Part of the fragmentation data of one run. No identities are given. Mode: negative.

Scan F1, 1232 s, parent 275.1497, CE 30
> 58.3397 / 50
> 87.0086 / 100
> 224.3051 / 50
> 253.6931 / 55

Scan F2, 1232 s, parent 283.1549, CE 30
> 283.2642 / 100
> 283.3463 / 1

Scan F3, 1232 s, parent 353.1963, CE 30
> 97.3243 / 81
> 103.4065 / 93
> 130.5291 / 94
> 133.9699 / 82
> 148.6933 / 100
> 159.7702 / 95

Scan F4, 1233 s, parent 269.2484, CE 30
> 225.2238 / 8
> 269.2494 / 100

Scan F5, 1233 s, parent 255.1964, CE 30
> 173.0453 / 100

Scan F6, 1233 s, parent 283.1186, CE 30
> 282.2531 / 1
> 283.2642 / 100
> 283.3467 / 1

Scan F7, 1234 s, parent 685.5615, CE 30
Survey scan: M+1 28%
> 78.9707 / 92
> 110.7055 / 83
> 121.1436 / 78
> 229.6818 / 97
> 250.5580 / 79
> 257.4477 / 100
> 278.3594 / 71
> 342.1627 / 85

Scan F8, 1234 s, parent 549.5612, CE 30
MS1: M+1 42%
> 61.0631 / 11
> 67.2466 / 12
> 69.4646 / 10
> 106.6033 / 11
> 261.3744 / 12
> 262.3035 / 10
> 549.5609 / 100

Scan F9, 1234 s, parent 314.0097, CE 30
> 55.5200 / 38
> 59.0138 / 100
> 63.1850 / 43
> 66.0415 / 40
> 90.2025 / 43
> 91.0224 / 77
> 137.4546 / 43
> 158.2663 / 48

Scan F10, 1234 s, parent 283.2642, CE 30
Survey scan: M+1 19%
> 283.2642 / 100
> 283.3462 / 1

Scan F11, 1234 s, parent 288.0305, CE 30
> 59.0138 / 100
> 185.9622 / 5
> 203.9730 / 12
> 227.9730 / 15
> 228.9804 / 4

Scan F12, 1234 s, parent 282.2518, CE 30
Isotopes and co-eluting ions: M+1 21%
> 95.6731 / 6
> 112.7973 / 7
> 141.3923 / 7
> 237.6215 / 6
> 282.2523 / 100

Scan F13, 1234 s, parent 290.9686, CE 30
> 59.0139 / 10
> 61.9883 / 100
> 127.0009 / 4
> 240.0811 / 4

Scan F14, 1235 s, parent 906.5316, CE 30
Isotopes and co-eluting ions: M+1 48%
> 162.0811 / 92
> 188.0219 / 100

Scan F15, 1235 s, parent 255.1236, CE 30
> 255.1626 / 1
> 255.2002 / 4
> 255.2327 / 100

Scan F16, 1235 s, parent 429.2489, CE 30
> 59.0137 / 40
> 83.2952 / 19
> 83.6818 / 17
> 87.0090 / 24
> 114.1632 / 17
> 201.3941 / 17
> 369.2814 / 100

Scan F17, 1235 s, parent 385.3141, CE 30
> 91.0221 / 47
> 169.0842 / 37
> 347.0001 / 33
> 369.2832 / 100
> 385.3116 / 47

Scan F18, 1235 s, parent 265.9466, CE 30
> 53.7664 / 86
> 54.0019 / 87
> 66.6887 / 89
> 68.6820 / 84
> 94.1288 / 100
> 207.0589 / 98

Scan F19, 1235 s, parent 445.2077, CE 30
> 59.0140 / 100
> 72.9107 / 35
> 103.0958 / 43
> 172.0483 / 41
> 440.8879 / 36

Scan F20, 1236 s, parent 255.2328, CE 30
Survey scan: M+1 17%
> 255.1611 / 1
> 255.1998 / 5
> 255.2327 / 100
> 255.3038 / 1

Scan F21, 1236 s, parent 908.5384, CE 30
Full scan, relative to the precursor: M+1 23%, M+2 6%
> 106.0963 / 83
> 274.0998 / 78
> 480.2415 / 86
> 709.6253 / 100

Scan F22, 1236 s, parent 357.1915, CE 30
> 59.0137 / 82
> 87.0087 / 85
> 139.0406 / 62
> 143.0716 / 87
> 174.0951 / 84
> 357.1887 / 100

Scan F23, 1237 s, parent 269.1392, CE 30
> 143.0716 / 100

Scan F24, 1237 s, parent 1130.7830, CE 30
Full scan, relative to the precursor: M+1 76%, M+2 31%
> 169.1900 / 17
> 211.3515 / 13
> 283.2637 / 100
> 1010.6430 / 15

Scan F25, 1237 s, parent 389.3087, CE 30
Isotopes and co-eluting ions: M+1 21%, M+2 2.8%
> 59.0139 / 100

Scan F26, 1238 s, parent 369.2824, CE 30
> 59.0138 / 16
> 61.9884 / 9
> 99.0090 / 12
> 369.2838 / 100

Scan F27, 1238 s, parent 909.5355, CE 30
> 101.5344 / 100
> 101.5424 / 89
> 115.4332 / 96
> 155.0221 / 94
> 202.7103 / 95
> 253.2962 / 98
> 647.2144 / 79

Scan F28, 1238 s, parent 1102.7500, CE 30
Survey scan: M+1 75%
> 154.0240 / 100
> 255.2333 / 91
> 827.3278 / 76
> 1086.3910 / 75

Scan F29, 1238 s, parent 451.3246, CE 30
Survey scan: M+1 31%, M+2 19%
> 63.9767 / 12
> 72.9477 / 13
> 121.0291 / 100

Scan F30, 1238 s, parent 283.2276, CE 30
> 283.2642 / 100
> 283.3463 / 1

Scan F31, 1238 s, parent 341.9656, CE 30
> 61.9883 / 18
> 62.8913 / 12
> 68.9960 / 17
> 84.9073 / 10
> 112.9854 / 100

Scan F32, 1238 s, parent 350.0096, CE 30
> 59.0138 / 48
> 115.0943 / 19
> 116.9392 / 19
> 121.0294 / 100

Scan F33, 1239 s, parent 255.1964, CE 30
> 173.0453 / 100

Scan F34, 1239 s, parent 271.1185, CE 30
> 107.9449 / 45
> 115.0027 / 47
> 271.1209 / 100

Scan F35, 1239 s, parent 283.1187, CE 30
> 282.2513 / 1
> 283.1984 / 1
> 283.2642 / 100
> 283.3468 / 1

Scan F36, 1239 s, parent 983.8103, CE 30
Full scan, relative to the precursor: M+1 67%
> 223.0080 / 7
> 255.2331 / 100
> 277.1755 / 7
> 283.2654 / 54
> 750.1638 / 10
> 854.5442 / 8

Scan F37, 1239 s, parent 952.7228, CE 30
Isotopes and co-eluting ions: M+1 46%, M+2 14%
> 145.8171 / 100
> 186.0230 / 83
> 267.7026 / 86
> 280.0164 / 82

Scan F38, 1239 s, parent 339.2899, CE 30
> 96.9921 / 15
> 242.1404 / 16
> 339.2874 / 100

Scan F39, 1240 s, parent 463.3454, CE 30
> 59.0138 / 75
> 64.3464 / 13
> 78.7402 / 14
> 83.6671 / 14
> 94.7778 / 15
> 178.6990 / 16
> 283.2644 / 100
> 403.3077 / 37

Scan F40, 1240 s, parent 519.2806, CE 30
> 77.0825 / 50
> 112.9858 / 100
> 265.3187 / 57
> 283.2895 / 52

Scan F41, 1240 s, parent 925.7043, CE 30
> 98.6578 / 58
> 255.2341 / 100
> 277.8575 / 51
> 332.9901 / 51

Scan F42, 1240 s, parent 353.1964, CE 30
> 722.8141 / 79
> 948.9422 / 84
> 2269.4426 / 100

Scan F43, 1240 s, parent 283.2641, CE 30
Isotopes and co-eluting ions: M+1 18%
> 283.1981 / 1
> 283.2642 / 100
> 283.3468 / 1

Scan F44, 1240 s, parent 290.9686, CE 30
> 53.6747 / 4
> 59.0138 / 8
> 61.9882 / 100
> 148.6805 / 4
> 204.4674 / 4

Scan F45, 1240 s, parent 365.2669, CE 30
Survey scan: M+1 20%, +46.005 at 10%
> 51.6473 / 11
> 58.2210 / 8
> 59.0138 / 14
> 62.3722 / 8
> 85.2078 / 10
> 198.6790 / 10
> 283.2643 / 100
> 305.9933 / 11

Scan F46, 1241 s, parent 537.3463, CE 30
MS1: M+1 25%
> 59.0138 / 100
> 106.1207 / 20
> 174.7962 / 23
> 477.3268 / 45

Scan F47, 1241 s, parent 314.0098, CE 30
> 59.0139 / 80
> 87.0086 / 100
> 91.0225 / 87

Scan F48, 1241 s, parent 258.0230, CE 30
> 50.4513 / 28
> 54.2716 / 31
> 61.9881 / 48
> 63.2180 / 32
> 66.8732 / 35
> 70.3259 / 32
> 172.6555 / 34
> 173.0455 / 100

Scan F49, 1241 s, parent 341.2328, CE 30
> 80.9696 / 15
> 112.9854 / 100
> 219.2512 / 15
> 341.2329 / 28

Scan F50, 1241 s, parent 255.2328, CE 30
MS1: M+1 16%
> 255.1612 / 1
> 255.1996 / 5
> 255.2327 / 100
> 255.2869 / 1
> 255.3037 / 1

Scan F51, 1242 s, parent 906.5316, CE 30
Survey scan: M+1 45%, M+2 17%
> 97.4151 / 100
> 111.8586 / 99
> 318.5828 / 94

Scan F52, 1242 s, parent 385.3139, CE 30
> 59.0139 / 70
> 148.8406 / 36
> 366.0911 / 34
> 369.2838 / 80
> 385.3120 / 100

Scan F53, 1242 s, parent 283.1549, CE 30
> 283.1986 / 1
> 283.2641 / 100
> 283.3288 / 1
> 283.3464 / 1

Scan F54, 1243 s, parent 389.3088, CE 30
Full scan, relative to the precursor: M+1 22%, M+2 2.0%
> 59.0139 / 100

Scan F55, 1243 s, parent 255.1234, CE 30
> 87.0089 / 100

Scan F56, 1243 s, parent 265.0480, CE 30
> 55.0493 / 24
> 59.0849 / 28
> 121.0298 / 100

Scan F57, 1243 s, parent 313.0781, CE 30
> 59.0139 / 34
> 73.0642 / 15
> 91.0218 / 100
> 97.0449 / 14
> 105.0826 / 14
> 179.0723 / 13

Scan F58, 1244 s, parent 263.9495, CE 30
> 59.0137 / 100
> 70.8630 / 73
> 86.3791 / 75
> 123.3978 / 74
> 134.4742 / 82

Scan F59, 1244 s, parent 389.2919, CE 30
> 59.0138 / 100

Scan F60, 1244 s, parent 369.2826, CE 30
> 51.0464 / 11
> 54.0477 / 10
> 59.0138 / 15
> 62.0740 / 12
> 99.0091 / 25
> 118.8537 / 12
> 141.0172 / 13
> 161.0380 / 12
> 369.2827 / 100

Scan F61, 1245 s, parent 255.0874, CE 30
> 255.1623 / 1
> 255.2006 / 4
> 255.2328 / 100

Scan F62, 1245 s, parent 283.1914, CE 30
> 283.1989 / 1
> 283.2642 / 100
> 283.3470 / 1

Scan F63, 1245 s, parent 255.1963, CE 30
> 173.0453 / 16
> 255.1994 / 100

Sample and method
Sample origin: Caenorhabditis elegans
Acquired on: Thermo Orbitrap ID-X Tribrid
Method: negative mode lipidomics, C18
Time: day 1 adult
Genotype: osm-8(dr170) mutant
Medium: NGM plates with OP50, 51 mM NaCl
Material: whole worms (day 1 adults)
This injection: sample source: C.Elegans tissue
Title: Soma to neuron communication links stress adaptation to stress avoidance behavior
